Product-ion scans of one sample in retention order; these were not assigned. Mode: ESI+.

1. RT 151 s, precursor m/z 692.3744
ion 87.040: 108 / ion 89.057: 179 / ion 113.064: 129 / ion 124.077: 111 / ion 133.085: 1000 / ion 134.090: 302 / ion 144.072: 99 / ion 166.088: 227 / ion 175.098: 93 / ion 177.110: 893 / ion 178.119: 102 / ion 188.100: 323 / ion 199.096: 93 / ion 221.137: 584 / ion 266.163: 91 / ion 283.175: 114 / ion 396.106: 93 / ion 398.086: 91 / ion 477.986: 100 / ion 540.003: 308 / ion 578.397: 106 / ion 602.016: 344 / ion 603.034: 106 / ion 622.030: 134 / ion 657.367: 125 / ion 689.377: 143 / ion 689.883: 223 / ion 690.393: 113

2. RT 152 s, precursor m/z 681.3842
ion 89.057: 73 / ion 105.055: 45 / ion 133.085: 331 / ion 136.077: 36 / ion 144.077: 103 / ion 147.042: 102 / ion 166.094: 56 / ion 175.035: 52 / ion 175.096: 73 / ion 177.112: 328 / ion 178.119: 48 / ion 179.071: 107 / ion 207.063: 157 / ion 208.069: 38 / ion 221.081: 1000 / ion 221.139: 105 / ion 243.119: 68 / ion 255.212: 47 / ion 265.160: 37 / ion 283.171: 88 / ion 303.071: 36 / ion 314.110: 42 / ion 391.201: 40 / ion 419.220: 38 / ion 482.255: 46 / ion 595.321: 40 / ion 622.047: 42 / ion 623.216: 49

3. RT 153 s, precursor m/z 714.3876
ion 89.060: 65 / ion 119.045: 35 / ion 131.069: 39 / ion 133.049: 37 / ion 133.084: 566 / ion 134.086: 44 / ion 144.077: 95 / ion 147.042: 41 / ion 165.094: 40 / ion 166.087: 40 / ion 175.036: 58 / ion 175.093: 43 / ion 177.111: 404 / ion 178.114: 39 / ion 179.068: 60 / ion 207.062: 297 / ion 208.064: 44 / ion 221.138: 100 / ion 222.138: 33 / ion 251.091: 1000 / ion 252.092: 118 / ion 265.161: 41 / ion 283.172: 34 / ion 403.142: 51 / ion 653.229: 51 / ion 711.400: 77 / ion 712.290: 78 / ion 712.387: 59

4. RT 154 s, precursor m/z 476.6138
ion 87.042: 203 / ion 89.028: 53 / ion 89.058: 882 / ion 90.059: 99 / ion 102.067: 146 / ion 113.060: 104 / ion 117.089: 110 / ion 131.070: 82 / ion 133.084: 1000 / ion 135.094: 70 / ion 158.085: 52 / ion 159.100: 109 / ion 161.058: 54 / ion 161.135: 57 / ion 174.077: 90 / ion 177.112: 455 / ion 203.133: 59 / ion 207.046: 70 / ion 209.090: 55 / ion 221.138: 99 / ion 239.149: 57 / ion 241.089: 58 / ion 256.211: 54 / ion 273.224: 87 / ion 277.098: 89 / ion 278.103: 88 / ion 414.338: 90 / ion 415.336: 63

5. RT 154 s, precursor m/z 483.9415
ion 89.060: 494 / ion 102.065: 79 / ion 131.070: 87 / ion 133.083: 1000 / ion 134.087: 133 / ion 163.021: 81 / ion 173.075: 61 / ion 177.111: 464 / ion 182.059: 60 / ion 199.092: 101 / ion 207.051: 105 / ion 221.143: 57 / ion 223.026: 61 / ion 239.149: 57 / ion 251.085: 107 / ion 277.095: 107 / ion 303.134: 110 / ion 331.166: 104 / ion 349.180: 201 / ion 375.201: 78 / ion 393.210: 314 / ion 419.223: 59 / ion 435.220: 66 / ion 437.234: 222 / ion 479.241: 69 / ion 481.259: 201 / ion 482.269: 92

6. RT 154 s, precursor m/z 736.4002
ion 89.058: 161 / ion 117.085: 110 / ion 133.084: 1000 / ion 134.090: 156 / ion 144.076: 156 / ion 146.095: 81 / ion 155.096: 133 / ion 166.091: 189 / ion 177.110: 969 / ion 178.113: 114 / ion 188.101: 208 / ion 201.111: 89 / ion 221.138: 226 / ion 254.137: 104 / ion 265.164: 192 / ion 283.175: 95 / ion 309.184: 173 / ion 419.226: 99 / ion 430.327: 199 / ion 525.302: 83 / ion 622.017: 81 / ion 622.054: 82 / ion 733.405: 291 / ion 733.913: 167 / ion 734.407: 156

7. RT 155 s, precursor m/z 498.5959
ion 87.040: 79 / ion 89.058: 289 / ion 102.065: 141 / ion 131.067: 112 / ion 133.085: 1000 / ion 144.074: 166 / ion 146.092: 123 / ion 177.111: 672 / ion 178.117: 76 / ion 190.122: 78 / ion 207.054: 141 / ion 218.100: 77 / ion 221.135: 232 / ion 233.071: 91 / ion 243.118: 100 / ion 251.080: 221 / ion 277.098: 127 / ion 287.143: 112 / ion 305.157: 115 / ion 349.183: 175 / ion 375.193: 107 / ion 393.209: 254 / ion 419.232: 78 / ion 437.237: 220 / ion 479.236: 83 / ion 481.260: 283 / ion 482.265: 77

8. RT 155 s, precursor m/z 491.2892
ion 87.041: 137 / ion 89.057: 344 / ion 102.070: 60 / ion 111.072: 38 / ion 113.057: 41 / ion 115.074: 44 / ion 117.089: 127 / ion 124.081: 51 / ion 131.072: 30 / ion 133.084: 1000 / ion 134.084: 41 / ion 135.102: 33 / ion 144.077: 74 / ion 146.095: 36 / ion 174.070: 53 / ion 175.072: 34 / ion 177.112: 286 / ion 178.113: 34 / ion 221.139: 123 / ion 233.070: 59 / ion 239.154: 62 / ion 240.114: 29 / ion 241.071: 35 / ion 243.112: 42 / ion 251.080: 44 / ion 287.141: 33 / ion 437.241: 50 / ion 474.362: 58

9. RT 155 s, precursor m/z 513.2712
ion 89.058: 166 / ion 133.084: 1000 / ion 144.075: 216 / ion 160.046: 133 / ion 163.028: 143 / ion 166.086: 171 / ion 177.111: 672 / ion 182.059: 133 / ion 188.100: 139 / ion 189.042: 133 / ion 207.055: 361 / ion 218.094: 140 / ion 221.138: 264 / ion 233.068: 281 / ion 240.111: 181 / ion 243.119: 169 / ion 251.078: 307 / ion 277.094: 459 / ion 321.123: 151 / ion 393.209: 142 / ion 437.233: 165 / ion 481.264: 148 / ion 511.276: 719 / ion 511.610: 259

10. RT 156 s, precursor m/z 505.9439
ion 87.044: 163 / ion 89.057: 345 / ion 133.084: 1000 / ion 134.086: 87 / ion 139.052: 99 / ion 144.078: 96 / ion 146.092: 65 / ion 174.071: 125 / ion 177.110: 713 / ion 178.112: 65 / ion 181.038: 64 / ion 182.061: 91 / ion 189.043: 75 / ion 199.093: 101 / ion 207.052: 125 / ion 210.115: 71 / ion 221.140: 218 / ion 251.077: 146 / ion 277.092: 175 / ion 283.172: 119 / ion 287.143: 91 / ion 321.124: 64 / ion 349.182: 66 / ion 375.193: 78 / ion 391.197: 78 / ion 393.207: 104 / ion 437.235: 110 / ion 479.238: 65

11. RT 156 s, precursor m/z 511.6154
ion 89.058: 303 / ion 102.066: 135 / ion 124.078: 159 / ion 131.069: 91 / ion 133.084: 1000 / ion 144.076: 120 / ion 166.086: 97 / ion 174.071: 96 / ion 177.111: 892 / ion 196.086: 104 / ion 199.094: 83 / ion 207.053: 160 / ion 221.138: 216 / ion 251.079: 203 / ion 277.094: 185 / ion 283.174: 106 / ion 287.147: 79 / ion 331.173: 82 / ion 349.181: 182 / ion 365.150: 83 / ion 375.197: 96 / ion 393.208: 279 / ion 416.348: 296 / ion 437.233: 258 / ion 463.252: 90 / ion 481.260: 273 / ion 507.277: 91 / ion 511.608: 108

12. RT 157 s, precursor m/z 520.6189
ion 87.039: 84 / ion 89.057: 195 / ion 133.085: 1000 / ion 134.087: 114 / ion 138.031: 109 / ion 139.051: 80 / ion 144.075: 116 / ion 152.058: 114 / ion 166.091: 97 / ion 174.072: 200 / ion 177.112: 693 / ion 182.056: 79 / ion 188.102: 151 / ion 196.086: 93 / ion 199.093: 105 / ion 207.052: 112 / ion 218.097: 79 / ion 221.139: 271 / ion 233.066: 118 / ion 240.111: 82 / ion 251.082: 80 / ion 277.094: 118 / ion 283.175: 135 / ion 375.195: 109 / ion 391.191: 105 / ion 393.211: 92 / ion 437.231: 142 / ion 481.257: 95

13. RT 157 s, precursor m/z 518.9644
ion 89.056: 264 / ion 133.084: 1000 / ion 134.085: 72 / ion 144.077: 223 / ion 152.059: 130 / ion 163.025: 61 / ion 175.094: 69 / ion 177.111: 768 / ion 188.102: 93 / ion 196.087: 78 / ion 199.092: 66 / ion 221.138: 199 / ion 233.069: 121 / ion 243.122: 103 / ion 251.077: 120 / ion 262.123: 69 / ion 277.095: 160 / ion 283.174: 92 / ion 305.156: 73 / ion 331.172: 122 / ion 349.180: 70 / ion 375.196: 119 / ion 393.207: 96 / ion 416.349: 191 / ion 419.228: 79 / ion 437.229: 114 / ion 463.252: 89 / ion 481.252: 90

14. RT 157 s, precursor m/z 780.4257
ion 89.056: 339 / ion 117.090: 144 / ion 131.070: 131 / ion 133.084: 1000 / ion 144.076: 326 / ion 155.094: 90 / ion 166.087: 139 / ion 175.098: 212 / ion 177.054: 130 / ion 177.110: 563 / ion 188.102: 178 / ion 199.126: 218 / ion 207.065: 303 / ion 210.113: 156 / ion 221.080: 184 / ion 221.137: 431 / ion 222.134: 108 / ion 232.128: 88 / ion 255.211: 133 / ion 265.169: 100 / ion 331.172: 111 / ion 369.120: 152 / ion 641.323: 108 / ion 745.398: 140 / ion 766.447: 132 / ion 777.442: 233 / ion 777.938: 142 / ion 778.445: 142

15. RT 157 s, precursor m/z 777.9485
ion 87.041: 77 / ion 89.058: 71 / ion 102.066: 101 / ion 113.060: 47 / ion 117.087: 92 / ion 133.085: 1000 / ion 134.085: 66 / ion 144.077: 157 / ion 146.094: 53 / ion 166.089: 170 / ion 177.111: 518 / ion 178.056: 62 / ion 188.100: 152 / ion 219.114: 45 / ion 221.139: 117 / ion 222.142: 74 / ion 243.119: 59 / ion 265.166: 74 / ion 267.167: 54 / ion 283.174: 123 / ion 309.188: 53 / ion 331.171: 46 / ion 481.261: 52 / ion 551.297: 45 / ion 569.327: 45 / ion 622.042: 82 / ion 699.368: 47 / ion 771.447: 48

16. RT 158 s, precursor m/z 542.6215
ion 89.057: 170 / ion 110.071: 191 / ion 133.084: 1000 / ion 144.077: 358 / ion 147.038: 167 / ion 156.075: 564 / ion 160.045: 146 / ion 166.090: 236 / ion 177.111: 681 / ion 182.056: 152 / ion 188.102: 265 / ion 207.058: 188 / ion 221.140: 271 / ion 233.067: 130 / ion 251.079: 263 / ion 277.093: 253 / ion 492.319: 329 / ion 510.329: 324 / ion 525.288: 146 / ion 528.344: 324 / ion 540.624: 772 / ion 540.961: 921

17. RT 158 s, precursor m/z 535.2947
ion 89.057: 290 / ion 102.065: 52 / ion 131.069: 51 / ion 133.084: 1000 / ion 134.086: 97 / ion 144.078: 162 / ion 174.073: 89 / ion 175.094: 63 / ion 177.057: 87 / ion 177.110: 598 / ion 178.116: 52 / ion 188.100: 134 / ion 199.094: 119 / ion 207.051: 63 / ion 221.136: 250 / ion 251.081: 65 / ion 277.095: 155 / ion 283.175: 130 / ion 287.146: 73 / ion 331.175: 58 / ion 349.178: 59 / ion 393.212: 74 / ion 419.230: 62 / ion 437.226: 90 / ion 463.250: 49 / ion 479.241: 53 / ion 481.258: 61 / ion 525.278: 62

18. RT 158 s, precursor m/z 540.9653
ion 89.059: 192 / ion 102.067: 137 / ion 124.079: 113 / ion 131.067: 89 / ion 133.083: 1000 / ion 144.075: 263 / ion 146.091: 116 / ion 166.088: 170 / ion 177.053: 88 / ion 177.111: 717 / ion 182.056: 108 / ion 188.101: 150 / ion 196.084: 87 / ion 199.093: 98 / ion 207.060: 94 / ion 221.136: 270 / ion 277.095: 126 / ion 283.174: 106 / ion 349.183: 162 / ion 375.200: 122 / ion 393.206: 152 / ion 437.234: 227 / ion 479.248: 90 / ion 481.263: 101 / ion 525.288: 151 / ion 540.966: 245

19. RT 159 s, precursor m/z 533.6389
ion 87.043: 64 / ion 89.057: 317 / ion 102.065: 151 / ion 113.058: 80 / ion 117.092: 38 / ion 124.080: 37 / ion 131.068: 67 / ion 133.085: 1000 / ion 134.089: 69 / ion 139.048: 50 / ion 144.077: 47 / ion 146.090: 46 / ion 152.056: 38 / ion 175.097: 95 / ion 177.109: 596 / ion 188.072: 81 / ion 188.103: 39 / ion 199.094: 56 / ion 221.138: 163 / ion 239.145: 59 / ion 283.172: 79 / ion 302.989: 92 / ion 348.974: 81 / ion 349.179: 59 / ion 375.202: 40 / ion 481.261: 39 / ion 525.288: 52 / ion 526.284: 40

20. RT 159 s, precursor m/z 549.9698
ion 89.058: 334 / ion 114.088: 73 / ion 133.084: 1000 / ion 144.076: 261 / ion 152.058: 79 / ion 156.077: 142 / ion 166.091: 144 / ion 174.073: 137 / ion 175.097: 73 / ion 177.111: 731 / ion 178.115: 74 / ion 188.103: 151 / ion 196.086: 77 / ion 218.097: 69 / ion 221.138: 270 / ion 265.165: 69 / ion 287.144: 67 / ion 375.195: 79 / ion 393.206: 81 / ion 419.217: 76 / ion 435.221: 76 / ion 437.229: 76 / ion 479.243: 69 / ion 481.256: 79 / ion 493.327: 114 / ion 511.329: 87 / ion 525.289: 93 / ion 547.358: 133

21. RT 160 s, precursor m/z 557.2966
ion 89.058: 221 / ion 102.067: 123 / ion 124.080: 171 / ion 133.084: 960 / ion 134.086: 89 / ion 144.075: 297 / ion 166.088: 274 / ion 177.111: 1000 / ion 188.101: 158 / ion 210.116: 132 / ion 221.135: 297 / ion 251.079: 90 / ion 283.172: 95 / ion 331.171: 157 / ion 349.179: 125 / ion 393.209: 123 / ion 437.232: 201 / ion 481.261: 178 / ion 525.283: 134 / ion 555.302: 395 / ion 555.633: 293

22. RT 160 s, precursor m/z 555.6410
ion 89.057: 246 / ion 102.067: 126 / ion 124.078: 87 / ion 133.084: 1000 / ion 134.086: 86 / ion 144.076: 186 / ion 146.093: 108 / ion 166.088: 184 / ion 168.102: 77 / ion 177.111: 803 / ion 188.102: 122 / ion 221.137: 307 / ion 287.143: 99 / ion 349.185: 96 / ion 393.208: 173 / ion 419.219: 87 / ion 435.219: 74 / ion 437.232: 135 / ion 481.258: 115 / ion 525.285: 99 / ion 555.635: 168

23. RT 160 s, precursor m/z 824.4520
ion 89.059: 118 / ion 117.089: 171 / ion 120.086: 75 / ion 124.078: 116 / ion 131.068: 84 / ion 133.084: 1000 / ion 134.085: 83 / ion 135.083: 107 / ion 144.074: 206 / ion 146.090: 124 / ion 155.099: 133 / ion 168.102: 108 / ion 175.086: 92 / ion 177.055: 133 / ion 177.112: 740 / ion 181.046: 84 / ion 190.111: 81 / ion 210.121: 86 / ion 221.139: 268 / ion 283.166: 103 / ion 309.187: 133 / ion 323.098: 88 / ion 437.150: 74 / ion 458.929: 75 / ion 551.297: 97 / ion 622.027: 107 / ion 657.372: 72 / ion 822.464: 86

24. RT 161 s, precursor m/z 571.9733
ion 89.057: 187 / ion 133.084: 1000 / ion 134.085: 84 / ion 144.075: 382 / ion 166.090: 132 / ion 177.110: 786 / ion 182.059: 106 / ion 188.102: 184 / ion 210.116: 99 / ion 221.139: 266 / ion 233.066: 106 / ion 251.078: 91 / ion 265.161: 95 / ion 277.095: 96 / ion 283.176: 124 / ion 393.207: 125 / ion 444.212: 116 / ion 481.263: 140 / ion 525.287: 106 / ion 569.307: 135 / ion 569.979: 289 / ion 570.313: 440

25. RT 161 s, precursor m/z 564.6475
ion 87.042: 52 / ion 89.058: 271 / ion 102.066: 135 / ion 113.061: 67 / ion 117.087: 57 / ion 121.065: 123 / ion 124.078: 59 / ion 131.069: 50 / ion 133.084: 1000 / ion 134.088: 50 / ion 144.078: 70 / ion 146.093: 47 / ion 159.102: 45 / ion 166.090: 45 / ion 177.110: 528 / ion 178.113: 47 / ion 196.083: 40 / ion 199.093: 67 / ion 221.137: 162 / ion 239.150: 43 / ion 277.095: 40 / ion 283.176: 68 / ion 287.144: 46 / ion 309.189: 42 / ion 428.151: 73 / ion 429.151: 49 / ion 463.253: 41 / ion 525.286: 41

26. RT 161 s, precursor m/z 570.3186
ion 89.058: 247 / ion 102.066: 80 / ion 124.080: 111 / ion 131.068: 71 / ion 133.084: 1000 / ion 144.075: 150 / ion 146.093: 191 / ion 166.091: 77 / ion 168.107: 76 / ion 175.096: 61 / ion 177.111: 708 / ion 178.115: 63 / ion 188.103: 76 / ion 199.092: 70 / ion 221.136: 188 / ion 239.149: 76 / ion 283.175: 95 / ion 287.147: 89 / ion 305.154: 83 / ion 349.182: 95 / ion 375.197: 74 / ion 393.207: 146 / ion 437.232: 127 / ion 481.258: 108 / ion 525.284: 89 / ion 570.312: 140

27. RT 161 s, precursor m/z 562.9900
ion 80.052: 46 / ion 87.042: 78 / ion 89.058: 358 / ion 102.064: 110 / ion 115.073: 50 / ion 117.087: 34 / ion 121.064: 62 / ion 124.081: 44 / ion 131.069: 56 / ion 133.085: 1000 / ion 144.076: 62 / ion 146.091: 33 / ion 159.102: 42 / ion 175.096: 27 / ion 177.111: 448 / ion 188.103: 39 / ion 196.088: 34 / ion 199.092: 38 / ion 221.139: 94 / ion 233.073: 26 / ion 251.080: 46 / ion 265.166: 37 / ion 277.095: 41 / ion 283.176: 66 / ion 349.181: 36 / ion 393.212: 38 / ion 428.146: 106 / ion 437.250: 26

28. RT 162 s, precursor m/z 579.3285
ion 87.041: 48 / ion 89.059: 316 / ion 90.059: 46 / ion 102.067: 75 / ion 113.057: 69 / ion 114.089: 45 / ion 117.088: 47 / ion 124.079: 99 / ion 131.069: 62 / ion 133.084: 1000 / ion 134.088: 53 / ion 144.075: 129 / ion 146.094: 49 / ion 161.131: 41 / ion 166.091: 50 / ion 177.110: 500 / ion 199.093: 41 / ion 221.138: 167 / ion 222.141: 45 / ion 255.209: 203 / ion 256.216: 46 / ion 283.174: 51 / ion 391.193: 41 / ion 560.390: 122 / ion 561.399: 56 / ion 569.325: 55 / ion 576.380: 45 / ion 577.392: 49

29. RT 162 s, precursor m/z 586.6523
ion 87.043: 95 / ion 89.058: 217 / ion 102.065: 130 / ion 124.079: 70 / ion 131.067: 69 / ion 133.084: 1000 / ion 134.086: 66 / ion 144.076: 150 / ion 146.093: 68 / ion 166.089: 98 / ion 177.111: 488 / ion 178.113: 61 / ion 221.137: 201 / ion 233.068: 51 / ion 283.175: 55 / ion 305.159: 70 / ion 331.172: 58 / ion 349.183: 73 / ion 393.209: 102 / ion 437.237: 99 / ion 481.260: 117 / ion 523.269: 50 / ion 525.291: 61 / ion 558.015: 93 / ion 569.318: 83 / ion 584.655: 49 / ion 584.989: 62 / ion 586.657: 291

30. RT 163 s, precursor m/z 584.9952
ion 87.041: 56 / ion 89.058: 257 / ion 102.065: 117 / ion 124.079: 106 / ion 131.068: 90 / ion 133.085: 1000 / ion 134.085: 76 / ion 144.077: 197 / ion 146.093: 129 / ion 166.089: 180 / ion 168.108: 54 / ion 175.093: 99 / ion 177.110: 680 / ion 178.113: 57 / ion 188.105: 102 / ion 199.094: 71 / ion 221.137: 212 / ion 283.174: 68 / ion 287.146: 56 / ion 305.154: 74 / ion 331.170: 79 / ion 393.210: 142 / ion 437.233: 145 / ion 481.259: 112 / ion 525.283: 132 / ion 558.006: 95 / ion 569.315: 131 / ion 584.991: 101

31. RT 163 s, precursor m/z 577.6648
ion 80.052: 34 / ion 87.042: 49 / ion 89.058: 306 / ion 102.065: 138 / ion 111.072: 47 / ion 117.088: 33 / ion 131.068: 99 / ion 133.084: 1000 / ion 134.087: 97 / ion 145.046: 33 / ion 157.097: 30 / ion 161.133: 70 / ion 175.094: 47 / ion 177.111: 421 / ion 178.113: 35 / ion 188.105: 39 / ion 215.178: 37 / ion 221.140: 109 / ion 251.082: 36 / ion 255.212: 221 / ion 273.227: 44 / ion 283.174: 92 / ion 287.147: 29 / ion 331.179: 36 / ion 435.270: 42 / ion 481.261: 36 / ion 560.396: 137 / ion 561.398: 44

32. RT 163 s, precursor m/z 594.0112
ion 87.041: 75 / ion 89.057: 273 / ion 90.063: 55 / ion 102.066: 136 / ion 113.057: 87 / ion 115.072: 28 / ion 117.088: 86 / ion 121.062: 35 / ion 124.080: 133 / ion 131.070: 51 / ion 133.084: 1000 / ion 134.088: 89 / ion 144.078: 85 / ion 146.091: 80 / ion 166.088: 68 / ion 175.098: 47 / ion 177.111: 492 / ion 195.120: 29 / ion 196.084: 29 / ion 199.091: 28 / ion 210.114: 33 / ion 221.137: 128 / ion 251.087: 30 / ion 283.171: 62 / ion 287.148: 38 / ion 305.157: 28 / ion 458.151: 31 / ion 569.308: 32

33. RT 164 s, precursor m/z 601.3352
ion 89.057: 245 / ion 102.066: 106 / ion 124.080: 67 / ion 131.071: 49 / ion 133.084: 1000 / ion 144.073: 85 / ion 146.094: 69 / ion 166.089: 117 / ion 177.111: 508 / ion 178.113: 44 / ion 188.102: 98 / ion 199.092: 64 / ion 210.111: 66 / ion 221.137: 180 / ion 222.135: 50 / ion 243.118: 68 / ion 277.092: 54 / ion 283.174: 107 / ion 331.172: 59 / ion 349.186: 80 / ion 393.207: 102 / ion 437.225: 81 / ion 481.258: 83 / ion 525.291: 104 / ion 569.316: 118 / ion 599.328: 89 / ion 599.664: 58 / ion 601.336: 225

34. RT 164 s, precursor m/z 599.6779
ion 89.057: 142 / ion 102.064: 90 / ion 117.090: 98 / ion 124.078: 87 / ion 133.084: 1000 / ion 138.034: 69 / ion 144.075: 188 / ion 146.091: 134 / ion 166.089: 203 / ion 167.071: 63 / ion 177.110: 842 / ion 188.103: 140 / ion 190.118: 95 / ion 199.092: 107 / ion 221.137: 438 / ion 232.132: 98 / ion 283.171: 83 / ion 287.148: 102 / ion 331.178: 87 / ion 349.184: 118 / ion 375.195: 77 / ion 393.206: 105 / ion 419.220: 69 / ion 437.232: 102 / ion 479.247: 63 / ion 481.263: 116 / ion 525.275: 76 / ion 569.312: 123

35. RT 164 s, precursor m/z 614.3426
ion 87.041: 106 / ion 89.058: 285 / ion 102.067: 139 / ion 124.081: 98 / ion 133.085: 1000 / ion 134.087: 115 / ion 144.077: 249 / ion 146.092: 156 / ion 166.089: 210 / ion 175.093: 76 / ion 177.058: 80 / ion 177.112: 832 / ion 178.116: 88 / ion 188.104: 269 / ion 210.119: 100 / ion 221.139: 239 / ion 232.130: 97 / ion 243.117: 103 / ion 265.163: 108 / ion 283.173: 199 / ion 331.174: 85 / ion 391.195: 103 / ion 393.210: 133 / ion 437.231: 160 / ion 481.260: 111 / ion 525.285: 141 / ion 569.310: 103 / ion 614.340: 206

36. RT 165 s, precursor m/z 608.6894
ion 87.041: 41 / ion 89.058: 204 / ion 90.058: 33 / ion 91.052: 32 / ion 102.068: 61 / ion 113.059: 38 / ion 115.074: 99 / ion 131.069: 44 / ion 133.084: 1000 / ion 134.086: 98 / ion 146.093: 102 / ion 175.092: 35 / ion 177.051: 49 / ion 177.111: 461 / ion 178.115: 45 / ion 180.100: 90 / ion 188.100: 61 / ion 199.097: 33 / ion 207.046: 34 / ion 221.138: 161 / ion 239.146: 37 / ion 243.121: 35 / ion 265.165: 36 / ion 283.174: 34 / ion 295.094: 88 / ion 305.166: 32 / ion 321.071: 63 / ion 330.099: 72

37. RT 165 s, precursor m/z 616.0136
ion 89.058: 281 / ion 124.078: 111 / ion 133.084: 1000 / ion 144.076: 134 / ion 146.094: 66 / ion 166.091: 66 / ion 175.096: 67 / ion 177.052: 89 / ion 177.112: 606 / ion 210.117: 62 / ion 221.136: 191 / ion 254.140: 53 / ion 283.174: 56 / ion 305.159: 56 / ion 349.177: 95 / ion 393.205: 105 / ion 419.222: 61 / ion 435.214: 55 / ion 437.237: 147 / ion 463.253: 97 / ion 479.244: 57 / ion 481.265: 66 / ion 507.278: 58 / ion 525.285: 95 / ion 551.307: 59 / ion 569.321: 133 / ion 613.335: 140 / ion 616.006: 155

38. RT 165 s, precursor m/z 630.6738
ion 89.058: 93 / ion 121.063: 120 / ion 133.085: 1000 / ion 144.076: 246 / ion 166.088: 164 / ion 175.093: 112 / ion 177.052: 198 / ion 177.110: 904 / ion 188.101: 117 / ion 210.119: 108 / ion 221.140: 295 / ion 239.150: 123 / ion 254.142: 85 / ion 277.091: 85 / ion 283.172: 86 / ion 305.152: 89 / ion 331.164: 113 / ion 349.185: 111 / ion 393.203: 101 / ion 437.229: 125 / ion 525.297: 133 / ion 569.310: 141 / ion 578.404: 118 / ion 613.348: 100 / ion 630.679: 340

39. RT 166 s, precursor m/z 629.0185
ion 89.056: 138 / ion 117.089: 105 / ion 121.061: 109 / ion 133.059: 104 / ion 133.084: 1000 / ion 144.076: 308 / ion 146.094: 115 / ion 166.087: 161 / ion 177.051: 238 / ion 177.112: 988 / ion 178.113: 183 / ion 188.105: 302 / ion 201.053: 191 / ion 202.059: 125 / ion 221.139: 384 / ion 243.117: 110 / ion 283.168: 92 / ion 323.090: 202 / ion 349.181: 143 / ion 375.201: 103 / ion 393.210: 144 / ion 437.233: 95 / ion 481.258: 91 / ion 488.167: 150 / ion 489.177: 189 / ion 525.290: 123 / ion 578.405: 119 / ion 613.332: 124

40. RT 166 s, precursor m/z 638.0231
ion 87.040: 160 / ion 89.058: 370 / ion 102.070: 104 / ion 115.073: 167 / ion 121.061: 146 / ion 124.078: 123 / ion 131.073: 168 / ion 133.084: 1000 / ion 134.089: 273 / ion 144.075: 148 / ion 177.110: 722 / ion 196.082: 108 / ion 201.051: 87 / ion 207.055: 135 / ion 221.135: 260 / ion 255.209: 85 / ion 309.189: 102 / ion 339.220: 96 / ion 351.088: 158 / ion 435.219: 89 / ion 437.233: 131 / ion 463.238: 91 / ion 481.257: 100 / ion 551.303: 102 / ion 576.385: 148 / ion 577.396: 95 / ion 602.029: 247 / ion 636.422: 94

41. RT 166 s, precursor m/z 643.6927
ion 89.059: 213 / ion 102.067: 126 / ion 121.066: 200 / ion 131.070: 117 / ion 133.085: 1000 / ion 137.060: 114 / ion 147.044: 292 / ion 166.090: 178 / ion 175.038: 175 / ion 177.058: 321 / ion 177.110: 885 / ion 188.099: 177 / ion 190.115: 126 / ion 192.064: 168 / ion 201.055: 285 / ion 210.117: 120 / ion 221.138: 157 / ion 239.147: 141 / ion 283.173: 230 / ion 312.121: 135 / ion 325.108: 295 / ion 375.198: 160 / ion 393.205: 125 / ion 462.184: 297 / ion 463.197: 137 / ion 602.025: 427 / ion 603.025: 116 / ion 613.334: 140

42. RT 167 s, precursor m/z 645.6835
ion 89.058: 357 / ion 102.064: 105 / ion 133.085: 1000 / ion 134.091: 110 / ion 144.073: 145 / ion 166.081: 88 / ion 175.039: 113 / ion 175.095: 154 / ion 177.057: 186 / ion 177.110: 802 / ion 188.101: 181 / ion 190.117: 88 / ion 201.053: 131 / ion 203.067: 91 / ion 221.140: 156 / ion 222.141: 116 / ion 243.124: 91 / ion 283.172: 106 / ion 284.127: 89 / ion 312.122: 103 / ion 325.104: 192 / ion 326.112: 165 / ion 393.213: 132 / ion 437.236: 118 / ion 462.189: 192 / ion 481.259: 118 / ion 525.277: 146 / ion 644.004: 120

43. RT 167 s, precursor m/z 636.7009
ion 87.044: 86 / ion 89.056: 193 / ion 102.070: 147 / ion 117.091: 111 / ion 133.063: 69 / ion 133.085: 1000 / ion 134.083: 102 / ion 147.118: 113 / ion 151.037: 116 / ion 164.071: 87 / ion 166.089: 104 / ion 177.051: 81 / ion 177.111: 538 / ion 210.075: 69 / ion 221.140: 291 / ion 265.165: 85 / ion 337.120: 67 / ion 391.198: 69 / ion 435.228: 99 / ion 435.268: 97 / ion 489.171: 190 / ion 517.156: 116 / ion 547.353: 76 / ion 576.379: 180 / ion 576.410: 139 / ion 577.395: 110 / ion 578.399: 82 / ion 622.044: 75

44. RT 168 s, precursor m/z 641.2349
ion 121.061: 38 / ion 137.059: 32 / ion 145.063: 37 / ion 149.058: 34 / ion 175.037: 27 / ion 177.053: 49 / ion 201.055: 115 / ion 234.067: 29 / ion 265.084: 78 / ion 270.110: 30 / ion 293.080: 204 / ion 294.083: 60 / ion 297.112: 34 / ion 307.096: 323 / ion 308.097: 62 / ion 323.091: 75 / ion 325.106: 1000 / ion 326.110: 179 / ion 327.110: 26 / ion 351.086: 597 / ion 352.088: 136 / ion 380.110: 64 / ion 460.176: 41 / ion 462.193: 76 / ion 463.195: 36 / ion 486.151: 45 / ion 488.167: 29 / ion 602.022: 28

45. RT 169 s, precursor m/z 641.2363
ion 121.062: 74 / ion 137.058: 41 / ion 145.061: 61 / ion 162.052: 41 / ion 164.067: 38 / ion 201.054: 146 / ion 233.060: 56 / ion 265.084: 104 / ion 293.080: 253 / ion 294.086: 55 / ion 297.108: 59 / ion 307.096: 431 / ion 308.065: 43 / ion 308.100: 102 / ion 323.092: 68 / ion 325.107: 1000 / ion 326.110: 192 / ion 335.092: 45 / ion 351.085: 661 / ion 352.090: 141 / ion 380.107: 98 / ion 381.117: 38 / ion 460.178: 43 / ion 462.195: 116 / ion 463.196: 46 / ion 486.152: 65 / ion 488.167: 47 / ion 602.020: 62

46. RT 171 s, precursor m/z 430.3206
ion 109.098: 140 / ion 112.073: 431 / ion 122.069: 124 / ion 131.088: 143 / ion 133.097: 152 / ion 145.101: 397 / ion 149.130: 119 / ion 159.114: 172 / ion 161.129: 222 / ion 173.098: 210 / ion 173.130: 123 / ion 175.113: 215 / ion 179.065: 120 / ion 189.110: 129 / ion 215.174: 147 / ion 253.192: 372 / ion 255.207: 327 / ion 269.189: 1000 / ion 270.185: 206 / ion 271.199: 150 / ion 273.216: 339 / ion 287.198: 145 / ion 288.207: 133 / ion 410.306: 594 / ion 411.306: 348 / ion 412.321: 983 / ion 413.326: 248 / ion 414.330: 556

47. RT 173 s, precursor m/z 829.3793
ion 120.066: 21 / ion 120.084: 29 / ion 136.071: 25 / ion 146.058: 53 / ion 175.074: 21 / ion 181.133: 22 / ion 222.164: 35 / ion 250.155: 1000 / ion 251.155: 159 / ion 252.168: 22 / ion 270.112: 40 / ion 282.111: 53 / ion 293.126: 22 / ion 299.138: 22 / ion 309.128: 31 / ion 310.197: 113 / ion 311.142: 28 / ion 312.204: 29 / ion 328.195: 31 / ion 338.186: 102 / ion 356.193: 82 / ion 429.188: 29 / ion 474.203: 27 / ion 692.785: 22 / ion 723.343: 42 / ion 747.029: 25 / ion 826.375: 30 / ion 829.390: 184

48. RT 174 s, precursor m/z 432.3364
ion 112.075: 176 / ion 124.115: 29 / ion 147.042: 30 / ion 149.095: 36 / ion 150.129: 25 / ion 161.075: 26 / ion 161.132: 157 / ion 162.132: 31 / ion 164.072: 24 / ion 185.135: 41 / ion 255.213: 92 / ion 256.215: 36 / ion 271.202: 147 / ion 272.227: 27 / ion 273.221: 155 / ion 274.226: 29 / ion 297.101: 27 / ion 314.126: 25 / ion 394.319: 27 / ion 396.323: 44 / ion 412.325: 80 / ion 413.316: 67 / ion 414.258: 67 / ion 414.337: 1000 / ion 415.344: 279 / ion 416.347: 93 / ion 417.352: 41 / ion 430.329: 63

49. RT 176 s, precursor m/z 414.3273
ion 83.048: 243 / ion 107.080: 230 / ion 112.077: 532 / ion 124.111: 744 / ion 131.001: 204 / ion 137.058: 225 / ion 149.097: 206 / ion 161.134: 1000 / ion 163.116: 214 / ion 167.076: 220 / ion 171.028: 299 / ion 173.128: 214 / ion 209.078: 442 / ion 213.170: 265 / ion 215.181: 357 / ion 233.156: 204 / ion 247.083: 407 / ion 255.206: 627 / ion 269.107: 294 / ion 273.222: 886 / ion 281.047: 204 / ion 313.196: 455 / ion 330.152: 206 / ion 367.182: 270 / ion 396.313: 251 / ion 398.344: 553

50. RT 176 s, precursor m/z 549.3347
ion 121.065: 52 / ion 122.092: 55 / ion 136.113: 79 / ion 147.043: 42 / ion 166.089: 72 / ion 175.039: 44 / ion 177.053: 39 / ion 209.078: 67 / ion 227.103: 43 / ion 241.167: 46 / ion 251.113: 37 / ion 257.167: 58 / ion 299.174: 447 / ion 300.180: 192 / ion 301.146: 42 / ion 301.190: 1000 / ion 302.196: 221 / ion 303.197: 43 / ion 422.240: 49 / ion 424.184: 36 / ion 424.257: 823 / ion 425.171: 37 / ion 425.260: 288 / ion 426.273: 728 / ion 427.278: 290 / ion 428.276: 69 / ion 547.346: 46 / ion 549.342: 667

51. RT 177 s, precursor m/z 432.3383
ion 84.079: 31 / ion 112.074: 239 / ion 124.111: 21 / ion 140.103: 20 / ion 161.131: 101 / ion 255.209: 52 / ion 273.220: 79 / ion 414.337: 1000 / ion 415.339: 315 / ion 416.343: 49

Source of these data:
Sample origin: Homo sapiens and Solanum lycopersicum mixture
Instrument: maXis
Extract: 70/30 methanol/water, SPE Oasis HLB
Material: mixture of human serum (NIST SRM 1950), human fecal extracts and tomato seedling extract
Serum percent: 0
Study: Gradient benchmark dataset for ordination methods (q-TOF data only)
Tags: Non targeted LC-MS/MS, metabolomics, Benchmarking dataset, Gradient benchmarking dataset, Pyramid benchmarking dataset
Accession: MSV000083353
